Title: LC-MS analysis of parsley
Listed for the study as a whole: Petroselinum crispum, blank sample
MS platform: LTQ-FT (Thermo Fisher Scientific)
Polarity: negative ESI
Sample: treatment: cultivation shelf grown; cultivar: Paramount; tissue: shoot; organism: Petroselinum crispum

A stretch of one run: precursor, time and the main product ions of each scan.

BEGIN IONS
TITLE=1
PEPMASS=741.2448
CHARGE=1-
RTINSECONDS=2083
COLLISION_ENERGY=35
723.4649 100
579.2734 51
603.2702 35
591.4904 22
679.5087 11
609.5124 10
441.1718 9
626.4317 9
419.3638 8
697.2653 7
END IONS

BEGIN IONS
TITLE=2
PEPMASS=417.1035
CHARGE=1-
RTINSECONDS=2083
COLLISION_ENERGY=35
241.0490 100
151.9527 55
285.0782 43
242.0299 23
163.0452 22
151.0354 19
179.0726 19
152.9396 13
267.0662 12
399.1945 10
END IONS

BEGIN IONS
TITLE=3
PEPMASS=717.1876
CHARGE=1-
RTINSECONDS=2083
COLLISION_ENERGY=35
698.2845 100
699.2092 45
672.5345 43
517.0258 37
379.1701 33
392.2617 32
686.3627 32
337.2295 30
630.8519 29
602.5905 24
END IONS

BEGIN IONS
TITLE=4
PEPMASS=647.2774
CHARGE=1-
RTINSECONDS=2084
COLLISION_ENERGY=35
510.4214 100
509.2776 56
444.0199 12
630.2278 7
516.0807 7
594.2111 6
528.4788 5
325.3040 5
488.7340 4
543.5129 3
END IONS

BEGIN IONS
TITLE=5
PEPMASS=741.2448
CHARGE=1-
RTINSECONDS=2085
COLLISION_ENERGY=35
723.4273 100
579.2225 75
603.2149 58
441.1610 14
697.1727 10
323.1319 9
591.3483 8
626.3038 7
706.4533 6
609.4056 6
END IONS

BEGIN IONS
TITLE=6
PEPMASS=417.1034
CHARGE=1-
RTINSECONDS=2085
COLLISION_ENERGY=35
241.0379 100
151.9692 47
285.0627 40
151.0136 21
242.0505 20
179.0230 18
162.9549 18
153.0378 15
286.1664 10
177.0000 9
END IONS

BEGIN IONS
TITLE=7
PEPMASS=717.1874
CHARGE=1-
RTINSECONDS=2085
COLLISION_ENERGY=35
653.2079 100
377.3170 97
698.4156 95
682.3325 84
278.1739 57
672.4095 55
395.3293 43
699.4571 41
573.0154 40
673.1306 35
END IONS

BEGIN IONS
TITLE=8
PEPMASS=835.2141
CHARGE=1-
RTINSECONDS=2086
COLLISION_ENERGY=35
417.3170 100
816.3913 63
772.4351 51
791.2899 40
535.3016 33
511.3101 32
775.6062 27
451.2187 25
673.3029 22
716.2794 20
END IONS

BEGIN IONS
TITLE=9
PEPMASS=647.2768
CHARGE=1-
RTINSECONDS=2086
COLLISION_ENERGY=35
510.3690 100
486.1692 31
509.2126 28
485.3018 15
216.0433 10
630.2438 10
338.1491 9
586.3536 7
443.2636 7
604.0197 6
END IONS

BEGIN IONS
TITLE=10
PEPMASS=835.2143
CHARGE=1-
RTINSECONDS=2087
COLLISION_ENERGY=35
417.3415 100
816.4832 76
790.3154 47
772.3432 41
534.2429 33
326.2794 28
535.1334 24
642.9540 20
524.4860 18
471.9219 18
END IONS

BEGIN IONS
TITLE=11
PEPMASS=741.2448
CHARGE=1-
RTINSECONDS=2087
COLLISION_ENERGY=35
580.2526 100
724.3322 94
723.3666 46
579.3358 42
698.1025 34
604.2465 27
680.5946 20
603.5586 18
679.5544 17
442.2969 15
END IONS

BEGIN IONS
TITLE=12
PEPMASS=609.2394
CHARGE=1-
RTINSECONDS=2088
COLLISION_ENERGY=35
489.1896 100
519.3124 25
399.2238 14
369.2410 11
591.2918 9
471.2737 7
501.2762 5
429.3049 3
503.2000 2
573.3342 2
END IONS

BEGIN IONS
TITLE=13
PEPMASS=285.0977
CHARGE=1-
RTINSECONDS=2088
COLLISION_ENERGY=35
179.0223 100
160.9840 12
153.0170 11
142.9752 7
118.9509 6
112.9795 5
122.9901 5
88.8721 5
263.1509 4
100.9844 4
END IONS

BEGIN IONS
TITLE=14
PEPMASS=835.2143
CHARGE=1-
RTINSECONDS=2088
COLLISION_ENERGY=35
417.2023 100
750.1664 37
791.5413 32
655.5134 25
418.3752 25
498.1576 23
503.3440 17
746.4199 16
659.1725 14
335.3764 14
END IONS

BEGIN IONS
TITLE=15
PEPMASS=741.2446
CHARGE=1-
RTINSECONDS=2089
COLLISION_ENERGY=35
580.3320 100
724.4954 74
604.3746 65
723.4258 42
579.3022 33
619.8465 18
679.4811 18
603.3262 15
566.4761 13
484.4531 12
END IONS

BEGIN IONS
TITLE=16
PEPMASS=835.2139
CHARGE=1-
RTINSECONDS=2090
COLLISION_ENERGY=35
417.1508 100
792.2584 23
734.5375 19
818.4738 16
535.3461 15
802.3912 13
357.2214 13
323.0023 12
498.2446 11
536.5673 11
END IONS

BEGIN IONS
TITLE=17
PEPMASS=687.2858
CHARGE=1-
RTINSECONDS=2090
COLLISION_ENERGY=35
515.4520 100
525.4338 76
324.1392 71
507.4818 67
590.5626 66
323.2651 64
509.1988 49
669.6267 46
569.4357 45
325.2956 42
END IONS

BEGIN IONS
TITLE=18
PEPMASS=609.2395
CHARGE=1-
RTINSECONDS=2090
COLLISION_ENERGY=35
489.2216 100
519.2789 27
399.1843 15
369.2893 11
591.3426 8
471.2347 5
429.2655 4
501.2419 3
531.2156 2
573.2693 1
END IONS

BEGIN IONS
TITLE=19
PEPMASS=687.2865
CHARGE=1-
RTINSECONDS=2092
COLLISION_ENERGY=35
669.5921 100
468.7858 94
323.1839 93
525.1993 91
539.3132 58
600.5122 53
511.3481 51
505.2675 50
572.2574 48
627.8206 46
END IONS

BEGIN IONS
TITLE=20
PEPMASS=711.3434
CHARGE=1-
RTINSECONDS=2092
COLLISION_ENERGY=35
573.3435 100
549.3997 21
623.4598 20
667.1081 17
693.1029 17
621.2579 11
499.4532 10
514.5887 7
501.3505 7
651.3858 7
END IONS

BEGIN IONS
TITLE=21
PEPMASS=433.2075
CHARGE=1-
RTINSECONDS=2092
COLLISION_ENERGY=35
179.0840 100
416.1357 29
353.1326 17
257.0226 17
386.8311 14
399.2415 10
414.4331 9
388.1875 9
390.3198 7
193.9695 6
END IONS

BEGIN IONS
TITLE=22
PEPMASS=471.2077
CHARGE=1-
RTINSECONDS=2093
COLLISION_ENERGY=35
425.2314 100
339.1148 2
411.1070 2
383.0243 2
453.2659 1
END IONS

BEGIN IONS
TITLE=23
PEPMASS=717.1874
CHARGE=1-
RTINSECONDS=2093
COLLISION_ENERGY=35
699.3430 100
655.6744 84
555.5145 68
554.7299 65
453.8441 52
700.5792 52
514.4706 51
465.2229 51
682.4107 48
632.2767 45
END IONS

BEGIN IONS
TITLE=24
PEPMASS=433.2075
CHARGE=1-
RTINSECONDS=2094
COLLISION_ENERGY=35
390.2703 100
179.1235 90
391.3569 81
416.4582 41
388.9564 31
273.0926 20
227.2880 19
224.9770 13
237.1507 11
388.1586 10
END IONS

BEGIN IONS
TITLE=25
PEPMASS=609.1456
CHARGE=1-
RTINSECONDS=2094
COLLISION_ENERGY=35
489.2113 100
519.2006 27
399.2654 15
369.2177 11
591.2603 8
471.2756 5
429.2802 4
501.2372 3
573.2552 1
531.3205 1
END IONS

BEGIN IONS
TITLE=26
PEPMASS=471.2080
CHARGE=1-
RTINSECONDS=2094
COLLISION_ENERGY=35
425.2589 100
339.0349 3
453.1614 2
411.1020 2
441.1760 2
383.0769 1
END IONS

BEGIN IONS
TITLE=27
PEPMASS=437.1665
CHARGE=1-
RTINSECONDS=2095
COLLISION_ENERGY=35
261.1754 100
419.2069 91
377.2246 79
175.0114 44
375.2014 33
161.0229 24
301.1293 18
391.1850 16
157.0149 14
401.3134 12
END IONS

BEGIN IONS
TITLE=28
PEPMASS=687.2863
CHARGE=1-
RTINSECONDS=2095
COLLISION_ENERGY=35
670.5470 100
669.6670 60
324.0725 50
601.3111 27
514.4249 27
525.0345 25
569.2905 20
550.3253 17
643.7890 17
299.2781 15
END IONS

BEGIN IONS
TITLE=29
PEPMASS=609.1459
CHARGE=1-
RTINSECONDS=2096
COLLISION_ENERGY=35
489.2209 100
519.1794 29
399.2398 14
369.1348 12
591.3362 8
471.2738 5
429.2870 4
501.2602 3
531.2648 2
573.1596 1
END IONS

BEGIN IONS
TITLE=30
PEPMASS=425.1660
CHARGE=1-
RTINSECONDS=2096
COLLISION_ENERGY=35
293.2530 100
407.2275 97
249.2077 54
365.2296 42
406.1926 35
160.8815 30
175.0172 18
379.2646 16
363.2595 13
156.9337 10
END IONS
